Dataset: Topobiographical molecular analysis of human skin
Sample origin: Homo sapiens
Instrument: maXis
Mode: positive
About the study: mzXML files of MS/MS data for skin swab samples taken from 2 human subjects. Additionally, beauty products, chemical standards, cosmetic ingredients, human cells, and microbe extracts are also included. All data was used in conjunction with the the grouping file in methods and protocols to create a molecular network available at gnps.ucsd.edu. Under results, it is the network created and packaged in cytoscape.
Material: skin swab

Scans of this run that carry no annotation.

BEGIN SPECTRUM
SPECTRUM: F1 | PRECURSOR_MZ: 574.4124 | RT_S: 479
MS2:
97.1043 : 39
123.1111 : 36
159.0775 : 36
187.1485 : 49
203.1284 : 39
225.2581 : 43
261.1067 : 80
270.2888 : 36
275.1776 : 38
288.2442 : 41
315.0643 : 41
337.1006 : 100
365.1349 : 56
554.4612 : 54
END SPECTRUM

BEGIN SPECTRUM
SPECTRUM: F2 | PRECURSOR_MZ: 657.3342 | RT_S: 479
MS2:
134.0631 : 67
134.1161 : 64
205.1253 : 67
213.1095 : 86
279.1960 : 64
287.1651 : 67
337.0974 : 67
347.2585 : 69
378.1936 : 89
380.2118 : 64
469.3552 : 100
481.2792 : 69
483.3594 : 72
503.3120 : 64
END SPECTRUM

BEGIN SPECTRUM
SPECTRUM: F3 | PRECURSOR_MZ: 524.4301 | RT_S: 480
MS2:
133.0843 : 16
177.1108 : 12
221.1374 : 4
283.1734 : 16
313.3069 : 9
314.3091 : 3
357.3323 : 6
419.3710 : 2
507.4241 : 100
508.4258 : 30
509.4289 : 8
END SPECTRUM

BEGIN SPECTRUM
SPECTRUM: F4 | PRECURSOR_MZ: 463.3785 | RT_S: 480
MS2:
129.0511 : 15
133.0847 : 97
150.9785 : 12
151.0962 : 18
155.1785 : 15
177.0897 : 47
177.1097 : 60
195.1185 : 31
221.1363 : 13
239.1482 : 100
269.2963 : 12
313.3080 : 32
341.2673 : 12
419.3718 : 22
END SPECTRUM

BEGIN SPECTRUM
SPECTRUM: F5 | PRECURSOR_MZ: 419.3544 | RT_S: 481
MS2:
127.1480 : 7
133.0846 : 46
134.0879 : 17
137.1211 : 6
141.1617 : 10
151.0951 : 9
157.9909 : 7
169.1959 : 16
177.1095 : 31
195.1203 : 100
196.1228 : 9
225.2569 : 12
337.1080 : 12
417.3060 : 7
END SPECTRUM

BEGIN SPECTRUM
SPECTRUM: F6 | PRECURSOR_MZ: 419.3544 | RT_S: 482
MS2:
107.0699 : 20
127.1466 : 20
133.0838 : 65
151.0936 : 30
153.1629 : 9
171.1384 : 10
177.1107 : 32
183.2055 : 11
195.1206 : 100
196.1238 : 16
225.2584 : 14
313.3102 : 15
337.1025 : 13
417.1909 : 13
END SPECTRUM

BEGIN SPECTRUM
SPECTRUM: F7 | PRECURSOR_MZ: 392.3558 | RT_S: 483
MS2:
107.0698 : 3
125.1306 : 3
133.0848 : 27
134.0875 : 3
141.1602 : 2
151.0955 : 100
152.0975 : 5
225.2566 : 4
269.2827 : 2
313.3053 : 6
375.3437 : 62
376.3481 : 18
377.3488 : 5
END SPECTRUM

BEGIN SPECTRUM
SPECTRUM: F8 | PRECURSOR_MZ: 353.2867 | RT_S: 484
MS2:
169.1881 : 44
176.9683 : 58
195.1161 : 49
257.0629 : 56
271.8203 : 49
307.2505 : 60
313.2962 : 100
315.0498 : 49
331.3037 : 70
336.1814 : 49
351.2118 : 35
351.2858 : 51
END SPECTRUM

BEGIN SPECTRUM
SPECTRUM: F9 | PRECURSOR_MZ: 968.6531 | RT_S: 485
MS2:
97.0239 : 30
116.1145 : 30
145.1029 : 26
327.2881 : 27
405.7993 : 30
406.0156 : 28
407.1701 : 27
408.0010 : 26
543.3970 : 27
761.6505 : 27
963.7279 : 28
964.7362 : 100
965.7437 : 77
966.7440 : 45
END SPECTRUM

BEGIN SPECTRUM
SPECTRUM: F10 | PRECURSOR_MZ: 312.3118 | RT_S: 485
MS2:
105.0311 : 32
108.0873 : 18
128.0545 : 17
137.1303 : 17
149.0579 : 100
239.0914 : 17
247.0823 : 17
282.7112 : 19
END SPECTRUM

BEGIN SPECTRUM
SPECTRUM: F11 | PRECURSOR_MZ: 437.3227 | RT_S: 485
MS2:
119.0832 : 96
120.0877 : 48
133.0863 : 90
133.1034 : 60
135.0780 : 48
171.1174 : 50
185.1356 : 56
186.1351 : 54
197.1238 : 48
213.1607 : 50
225.1056 : 52
307.2607 : 54
395.3026 : 48
419.3654 : 100
END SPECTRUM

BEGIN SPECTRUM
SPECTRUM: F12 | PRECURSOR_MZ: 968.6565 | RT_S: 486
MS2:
105.0641 : 27
174.1570 : 22
346.3434 : 25
427.3214 : 22
429.3316 : 24
447.3207 : 23
485.3257 : 33
530.3005 : 23
947.7045 : 25
950.7121 : 25
963.7631 : 44
964.7383 : 100
965.7302 : 75
966.7334 : 25
END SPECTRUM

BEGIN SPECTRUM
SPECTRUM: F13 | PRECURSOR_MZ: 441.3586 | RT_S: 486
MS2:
123.1132 : 62
133.0993 : 53
159.1226 : 53
167.1488 : 60
177.1754 : 55
185.1277 : 79
232.1793 : 60
261.2204 : 77
286.2123 : 60
409.3378 : 74
423.3715 : 62
425.3770 : 100
427.3386 : 62
438.3415 : 87
END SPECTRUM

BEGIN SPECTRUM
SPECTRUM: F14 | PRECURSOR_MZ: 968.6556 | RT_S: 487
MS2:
144.0822 : 35
159.1151 : 41
231.1716 : 33
232.2036 : 33
236.1343 : 46
329.2262 : 36
382.3234 : 36
505.3521 : 43
627.4783 : 35
806.5738 : 38
963.7385 : 38
964.7558 : 100
965.7469 : 57
966.6967 : 35
END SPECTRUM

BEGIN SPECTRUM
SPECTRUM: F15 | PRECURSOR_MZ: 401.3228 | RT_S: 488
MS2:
91.0510 : 43
95.0851 : 64
96.0881 : 39
107.0481 : 44
119.0833 : 39
131.0848 : 44
157.1031 : 43
175.1119 : 39
185.0924 : 43
199.0711 : 43
291.2683 : 77
365.3094 : 41
383.3295 : 100
399.3025 : 49
END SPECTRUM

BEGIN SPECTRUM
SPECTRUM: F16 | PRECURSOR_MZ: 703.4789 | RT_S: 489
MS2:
132.0722 : 4
311.2903 : 7
337.0999 : 5
343.1524 : 10
360.1772 : 8
365.1340 : 100
366.1368 : 16
386.2085 : 4
433.2043 : 6
437.2084 : 4
561.3672 : 6
700.5310 : 5
700.6280 : 4
701.4775 : 7
END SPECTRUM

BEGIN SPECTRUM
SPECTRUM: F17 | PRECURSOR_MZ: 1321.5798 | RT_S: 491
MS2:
177.0904 : 97
201.1108 : 28
255.1597 : 31
377.1910 : 56
378.1936 : 34
599.2820 : 31
745.3378 : 47
746.3512 : 27
799.3848 : 48
945.4411 : 41
946.4485 : 41
1316.6847 : 30
1317.6768 : 100
1318.6895 : 83
END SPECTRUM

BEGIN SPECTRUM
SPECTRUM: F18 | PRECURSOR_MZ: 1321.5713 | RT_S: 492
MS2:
177.0876 : 64
183.0964 : 44
190.1221 : 42
238.8089 : 48
248.1619 : 41
297.1761 : 62
339.2104 : 50
346.2181 : 44
377.1967 : 100
378.1984 : 51
415.0998 : 48
800.3824 : 47
945.4283 : 56
999.4952 : 42
END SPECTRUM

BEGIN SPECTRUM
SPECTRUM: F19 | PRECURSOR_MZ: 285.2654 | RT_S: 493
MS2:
103.0714 : 95
117.0885 : 64
139.1111 : 81
149.1324 : 48
159.1351 : 100
173.1497 : 58
185.1521 : 88
185.1899 : 39
187.1666 : 61
191.1103 : 41
201.1881 : 67
215.1951 : 59
243.2270 : 56
267.1794 : 39
END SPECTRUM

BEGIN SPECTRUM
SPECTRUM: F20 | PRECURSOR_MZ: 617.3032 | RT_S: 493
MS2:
134.0915 : 42
135.1102 : 42
142.9355 : 100
239.0795 : 59
281.2444 : 75
291.1645 : 44
295.6905 : 42
338.1055 : 59
358.3039 : 47
497.3763 : 97
537.3687 : 53
539.4652 : 58
606.9399 : 71
615.4700 : 44
END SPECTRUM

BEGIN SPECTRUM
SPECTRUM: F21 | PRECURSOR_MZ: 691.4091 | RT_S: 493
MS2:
107.0861 : 38
126.0974 : 31
171.0980 : 33
189.1131 : 31
227.1262 : 72
337.1009 : 30
365.1327 : 34
397.2177 : 100
398.2194 : 42
415.2297 : 73
483.3635 : 70
484.3674 : 53
653.4605 : 74
654.4598 : 40
END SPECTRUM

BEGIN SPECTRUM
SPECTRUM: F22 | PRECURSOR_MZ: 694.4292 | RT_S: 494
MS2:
125.0981 : 72
193.1162 : 100
211.0588 : 72
229.1266 : 72
269.2548 : 76
327.2054 : 76
338.1089 : 83
361.7213 : 72
368.1643 : 76
381.1851 : 72
449.2911 : 72
535.3583 : 72
593.2219 : 76
686.5157 : 79
END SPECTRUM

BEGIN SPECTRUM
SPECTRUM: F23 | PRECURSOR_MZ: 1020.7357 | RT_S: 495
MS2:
115.0735 : 69
115.1088 : 61
117.0870 : 64
159.1400 : 67
217.0799 : 61
231.1903 : 100
284.1237 : 67
286.1212 : 67
355.2242 : 64
427.2950 : 64
457.8311 : 64
577.4689 : 67
1003.7481 : 89
1018.7030 : 89
END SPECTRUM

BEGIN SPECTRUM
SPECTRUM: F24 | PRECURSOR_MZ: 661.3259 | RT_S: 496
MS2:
93.0719 : 40
101.0579 : 40
123.0793 : 62
151.0321 : 41
195.0994 : 45
261.1086 : 64
269.2598 : 47
269.7167 : 47
283.2665 : 41
307.2608 : 43
365.1314 : 86
541.4028 : 100
557.3800 : 57
623.4752 : 40
END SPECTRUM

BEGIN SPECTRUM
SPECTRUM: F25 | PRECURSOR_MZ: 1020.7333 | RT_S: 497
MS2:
115.0726 : 12
115.1099 : 19
117.0883 : 15
173.1519 : 100
204.0983 : 13
231.1937 : 23
333.2567 : 13
405.3203 : 19
497.3520 : 14
561.4144 : 14
669.7050 : 12
1003.7415 : 16
1017.6481 : 13
1018.6961 : 14
END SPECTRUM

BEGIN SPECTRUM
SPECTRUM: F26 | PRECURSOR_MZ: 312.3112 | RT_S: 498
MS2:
98.0999 : 26
109.0990 : 44
112.0860 : 25
121.1020 : 25
127.1517 : 24
149.0597 : 100
155.1028 : 23
163.1462 : 26
177.1646 : 48
185.0815 : 23
195.1771 : 24
232.1851 : 23
275.2746 : 61
295.2048 : 23
END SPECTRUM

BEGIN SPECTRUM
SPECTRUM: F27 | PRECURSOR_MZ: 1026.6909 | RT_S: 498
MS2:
118.0916 : 35
173.1520 : 55
201.0000 : 35
289.2268 : 35
291.1946 : 40
359.1619 : 35
409.1501 : 35
507.3756 : 35
520.3605 : 38
970.7024 : 35
1016.2446 : 37
1021.7651 : 100
1022.7817 : 94
1023.6325 : 43
END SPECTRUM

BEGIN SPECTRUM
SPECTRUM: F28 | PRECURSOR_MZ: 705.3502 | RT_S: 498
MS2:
98.0940 : 4
105.0337 : 5
123.1109 : 5
124.0812 : 4
212.9808 : 4
259.1133 : 5
283.1149 : 5
365.1330 : 100
366.1365 : 21
368.1358 : 5
585.4330 : 25
586.4286 : 9
656.9245 : 4
703.4581 : 9
END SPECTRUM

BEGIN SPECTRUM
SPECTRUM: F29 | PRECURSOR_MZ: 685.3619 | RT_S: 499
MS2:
105.0335 : 91
111.0800 : 39
221.0699 : 43
289.0981 : 39
305.1418 : 57
339.1109 : 45
343.1869 : 43
389.2737 : 41
439.3959 : 39
517.3322 : 45
603.4441 : 100
604.4332 : 79
605.4438 : 46
683.4534 : 55
END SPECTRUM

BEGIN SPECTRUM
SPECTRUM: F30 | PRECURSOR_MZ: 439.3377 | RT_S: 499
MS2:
96.0860 : 53
105.0335 : 58
105.0702 : 53
109.0609 : 56
109.0992 : 60
111.1156 : 58
149.0205 : 58
149.0923 : 100
149.1285 : 53
165.1241 : 74
173.1279 : 63
203.1320 : 56
247.1634 : 60
419.3020 : 56
END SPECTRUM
